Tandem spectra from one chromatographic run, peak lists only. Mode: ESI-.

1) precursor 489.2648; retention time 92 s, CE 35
{112.985 <100> / 68.995 <33>}

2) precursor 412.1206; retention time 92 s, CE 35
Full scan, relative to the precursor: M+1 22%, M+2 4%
{375.916 <4> / 274.219 <4> / 183.792 <4> / 181.849 <4> / 167.942 <4> / 113.988 <12> / 112.985 <100> / 76.880 <3> / 68.995 <48> / 67.912 <4>}

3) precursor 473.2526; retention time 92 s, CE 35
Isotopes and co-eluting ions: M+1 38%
{221.919 <3> / 112.985 <100> / 102.015 <4> / 68.995 <33>}

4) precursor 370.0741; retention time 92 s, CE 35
{279.342 <3> / 233.892 <3> / 112.985 <100> / 68.995 <51>}

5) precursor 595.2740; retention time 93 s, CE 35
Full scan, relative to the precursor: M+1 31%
{362.348 <40> / 315.892 <43> / 172.005 <38> / 112.985 <100>}

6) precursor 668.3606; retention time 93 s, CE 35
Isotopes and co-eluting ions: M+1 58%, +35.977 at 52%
{561.448 <44> / 524.920 <45> / 472.509 <45> / 387.040 <45> / 352.911 <44> / 136.891 <38> / 112.985 <100> / 100.054 <40>}

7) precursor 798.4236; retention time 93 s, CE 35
{711.970 <78> / 671.736 <100> / 661.960 <93> / 535.215 <88> / 417.129 <78> / 170.009 <67> / 154.913 <66> / 149.985 <74> / 121.989 <46> / 96.016 <42> / 95.006 <48>}

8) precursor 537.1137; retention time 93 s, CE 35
{148.068 <33> / 112.985 <100>}

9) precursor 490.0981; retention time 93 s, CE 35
{434.520 <6> / 397.334 <7> / 301.179 <7> / 289.186 <8> / 277.033 <7> / 270.158 <7> / 196.127 <7> / 140.977 <6> / 125.158 <7> / 119.867 <7> / 113.112 <8> / 112.985 <100> / 99.894 <8> / 68.995 <24>}

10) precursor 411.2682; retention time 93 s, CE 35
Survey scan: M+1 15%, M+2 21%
{167.020 <54> / 163.121 <58> / 112.985 <100> / 70.059 <53>}

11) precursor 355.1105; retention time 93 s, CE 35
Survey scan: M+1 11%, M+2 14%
{241.974 <6> / 241.117 <7> / 225.067 <5> / 187.006 <44> / 167.019 <6> / 162.019 <5> / 136.985 <7> / 112.985 <100> / 111.103 <5> / 107.050 <11> / 88.937 <5> / 68.995 <41>}

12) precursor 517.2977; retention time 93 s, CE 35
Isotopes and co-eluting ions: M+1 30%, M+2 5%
{455.506 <7> / 299.814 <6> / 287.057 <8> / 224.819 <7> / 112.985 <100> / 87.053 <7> / 75.918 <7>}

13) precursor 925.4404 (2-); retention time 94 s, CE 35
{1168.179 <8> / 1080.137 <9> / 925.442 <100> / 861.441 <16> / 626.545 <8> / 609.631 <10> / 593.339 <9> / 484.947 <8> / 372.916 <7> / 287.877 <7> / 236.752 <7> / 198.965 <7> / 190.209 <6> / 173.407 <53> / 169.527 <7>}

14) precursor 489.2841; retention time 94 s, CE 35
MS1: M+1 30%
{167.020 <7> / 112.985 <100> / 68.995 <30>}

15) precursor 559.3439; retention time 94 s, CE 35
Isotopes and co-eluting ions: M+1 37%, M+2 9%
{342.385 <3> / 279.067 <4> / 155.814 <4> / 124.046 <4> / 113.988 <9> / 112.985 <100> / 93.085 <3> / 75.996 <3>}

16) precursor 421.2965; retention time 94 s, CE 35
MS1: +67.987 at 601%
{385.206 <10> / 316.981 <34> / 208.760 <10> / 167.020 <11> / 148.849 <10> / 112.985 <18> / 89.024 <100>}

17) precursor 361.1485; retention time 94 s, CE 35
{361.149 <35> / 359.331 <13> / 308.707 <16> / 293.813 <15> / 267.239 <15> / 253.198 <16> / 233.185 <16> / 177.137 <14> / 167.020 <17> / 112.985 <35> / 88.928 <14> / 61.988 <100>}

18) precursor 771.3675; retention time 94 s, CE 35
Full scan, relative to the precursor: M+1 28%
{771.367 <100> / 727.302 <21> / 414.905 <22> / 371.794 <17> / 326.798 <17> / 159.967 <14> / 114.906 <12>}

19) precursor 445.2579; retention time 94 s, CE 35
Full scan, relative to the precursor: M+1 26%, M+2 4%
{112.985 <100> / 68.995 <38>}

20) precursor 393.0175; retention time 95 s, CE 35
{366.280 <25> / 138.929 <18> / 112.985 <25> / 71.013 <100>}

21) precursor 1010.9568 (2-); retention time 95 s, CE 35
{1851.029 <30> / 964.474 <100> / 467.194 <27> / 383.704 <29> / 311.893 <24> / 305.950 <30> / 274.995 <24> / 270.611 <27> / 218.740 <23> / 196.238 <23> / 195.392 <23> / 173.411 <78> / 173.401 <100> / 163.077 <22>}

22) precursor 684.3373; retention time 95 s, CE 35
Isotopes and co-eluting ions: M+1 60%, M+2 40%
{625.332 <8> / 189.014 <7> / 169.011 <7> / 134.909 <7> / 112.985 <100>}

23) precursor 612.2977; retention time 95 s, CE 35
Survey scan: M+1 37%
{498.285 <9> / 350.804 <9> / 341.333 <8> / 203.822 <8> / 145.862 <7> / 112.985 <100> / 93.928 <8> / 81.004 <8>}

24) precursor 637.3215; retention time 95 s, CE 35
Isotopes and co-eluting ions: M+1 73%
{460.139 <17> / 164.088 <16> / 123.942 <18> / 112.985 <100> / 79.986 <15>}

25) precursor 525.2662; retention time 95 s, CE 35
{525.268 <100> / 274.777 <21> / 216.140 <20> / 184.127 <20> / 123.113 <23> / 114.113 <18> / 112.985 <25> / 84.014 <18>}

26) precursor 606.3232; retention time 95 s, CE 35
{606.324 <100> / 531.350 <42> / 480.297 <52> / 311.959 <34> / 184.120 <37> / 166.017 <33>}

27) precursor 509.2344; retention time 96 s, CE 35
{509.233 <100> / 287.030 <55> / 240.756 <60> / 167.020 <68> / 146.913 <62>}

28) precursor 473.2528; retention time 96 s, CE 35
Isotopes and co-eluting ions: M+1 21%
{340.764 <4> / 306.920 <4> / 126.056 <5> / 112.985 <100> / 111.853 <4> / 110.060 <4> / 109.936 <5> / 108.954 <4> / 73.954 <4> / 68.995 <34>}

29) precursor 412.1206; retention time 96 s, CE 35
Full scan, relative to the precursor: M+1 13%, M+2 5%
{393.956 <4> / 368.975 <26> / 245.809 <4> / 218.985 <12> / 208.095 <3> / 168.988 <25> / 113.988 <6> / 112.985 <100> / 90.945 <4> / 68.995 <36>}

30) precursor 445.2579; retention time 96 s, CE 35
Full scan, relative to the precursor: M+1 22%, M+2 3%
{114.989 <3> / 113.988 <5> / 112.985 <100> / 68.995 <38>}

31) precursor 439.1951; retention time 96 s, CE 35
{404.251 <40> / 385.235 <30> / 354.701 <31> / 253.306 <35> / 252.168 <35> / 112.985 <100> / 68.995 <50>}

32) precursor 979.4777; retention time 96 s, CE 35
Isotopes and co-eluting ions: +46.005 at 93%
{979.467 <77> / 967.848 <100> / 818.759 <83> / 654.700 <83> / 591.720 <77> / 408.807 <81> / 336.310 <89> / 178.988 <65> / 151.168 <56> / 117.904 <47>}

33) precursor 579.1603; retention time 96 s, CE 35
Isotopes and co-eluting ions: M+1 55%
{451.757 <21> / 304.140 <19> / 289.220 <18> / 248.882 <18> / 147.951 <19> / 112.985 <100> / 106.124 <21> / 105.994 <18>}

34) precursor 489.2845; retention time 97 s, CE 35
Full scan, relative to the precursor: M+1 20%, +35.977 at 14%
{453.209 <4> / 112.985 <100> / 68.995 <29>}

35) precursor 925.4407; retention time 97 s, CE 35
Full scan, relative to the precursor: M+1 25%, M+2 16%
{925.440 <100> / 855.712 <12> / 290.249 <15> / 110.900 <7>}

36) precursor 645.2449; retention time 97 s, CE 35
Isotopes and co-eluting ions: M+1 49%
{609.298 <12> / 579.885 <9> / 544.111 <9> / 446.929 <8> / 391.810 <7> / 312.971 <15> / 302.353 <7> / 268.982 <100> / 258.809 <6> / 199.042 <11> / 95.881 <8>}

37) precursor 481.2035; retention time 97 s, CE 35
{481.205 <37> / 453.538 <29> / 268.979 <39> / 112.985 <100> / 110.895 <27> / 71.880 <28>}

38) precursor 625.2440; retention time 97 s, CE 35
{520.779 <51> / 347.935 <66> / 315.802 <54> / 292.821 <51> / 199.043 <57> / 112.985 <100> / 109.883 <49>}

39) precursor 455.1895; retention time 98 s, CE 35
{409.243 <23> / 391.233 <30> / 364.116 <14> / 342.287 <11> / 324.327 <14> / 273.160 <11> / 219.087 <11> / 115.143 <11> / 112.985 <100> / 82.057 <12> / 79.010 <10> / 73.086 <12> / 68.995 <31>}

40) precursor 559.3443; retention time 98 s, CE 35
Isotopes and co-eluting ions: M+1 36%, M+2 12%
{535.436 <6> / 524.282 <27> / 524.245 <15> / 496.248 <7> / 453.851 <6> / 339.247 <5> / 243.145 <7> / 176.058 <6> / 112.985 <100> / 99.902 <5> / 93.873 <5>}

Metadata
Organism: Homo sapiens
MS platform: Obitrap ID-X Tribrid
Method: HILIC, negative ESI, metabolomics
Material: tibial bone
Time: 2-10 days (fresh, pre-placement)
Clinical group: deceased body donor
Decomposition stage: Fresh
Title: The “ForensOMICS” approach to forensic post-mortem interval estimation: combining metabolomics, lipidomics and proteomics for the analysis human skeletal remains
